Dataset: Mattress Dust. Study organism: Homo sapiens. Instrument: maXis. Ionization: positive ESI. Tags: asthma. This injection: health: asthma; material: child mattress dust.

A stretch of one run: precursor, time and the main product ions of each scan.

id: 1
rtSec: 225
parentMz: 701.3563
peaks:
701.358; 10000,
669.317; 139
$$$$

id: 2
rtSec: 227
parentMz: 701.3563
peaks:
701.357; 10000
$$$$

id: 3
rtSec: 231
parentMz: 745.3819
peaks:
745.384; 10000,
153.052; 187
$$$$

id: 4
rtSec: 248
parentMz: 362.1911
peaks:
362.189; 10000
$$$$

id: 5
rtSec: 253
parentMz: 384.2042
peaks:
384.202; 10000,
382.207; 1340
$$$$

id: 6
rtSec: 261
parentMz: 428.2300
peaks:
428.230; 10000,
425.723; 764,
177.109; 567,
425.221; 564,
133.086; 555,
144.074; 363,
221.135; 355,
403.716; 303,
233.069; 298
$$$$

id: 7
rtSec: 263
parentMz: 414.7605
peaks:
220.096; 10000,
353.102; 3169,
365.101; 1923,
179.070; 1826,
221.100; 1261,
323.089; 1086,
206.080; 1065,
205.074; 1047,
322.081; 891,
325.106; 815
$$$$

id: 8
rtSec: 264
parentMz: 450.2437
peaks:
450.242; 10000,
447.736; 625,
447.232; 542,
133.085; 408,
144.077; 387,
448.229; 384,
277.096; 304,
177.112; 241,
199.095; 239,
261.127; 210
$$$$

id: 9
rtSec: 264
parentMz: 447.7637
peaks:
133.084; 10000,
177.109; 5312,
425.224; 3873,
196.085; 3268,
174.081; 3016,
233.072; 2938,
166.094; 2646,
218.099; 2529,
419.222; 2529,
251.080; 2413
$$$$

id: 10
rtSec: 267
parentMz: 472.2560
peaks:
472.257; 10000,
469.246; 552,
133.086; 504,
144.075; 407,
177.109; 394,
469.750; 351,
166.086; 217,
375.205; 197,
221.139; 190,
145.021; 189
$$$$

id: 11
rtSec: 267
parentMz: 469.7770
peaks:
177.111; 10000,
133.086; 8902,
144.075; 5573,
233.068; 4534,
218.099; 3457,
174.074; 3253,
277.096; 3178,
447.728; 2881,
447.236; 2843,
331.179; 2770
$$$$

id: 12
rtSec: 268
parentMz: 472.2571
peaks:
472.257; 10000,
177.110; 854,
133.086; 709,
469.744; 499,
469.253; 469,
144.078; 408,
470.248; 392,
391.182; 267,
303.148; 244
$$$$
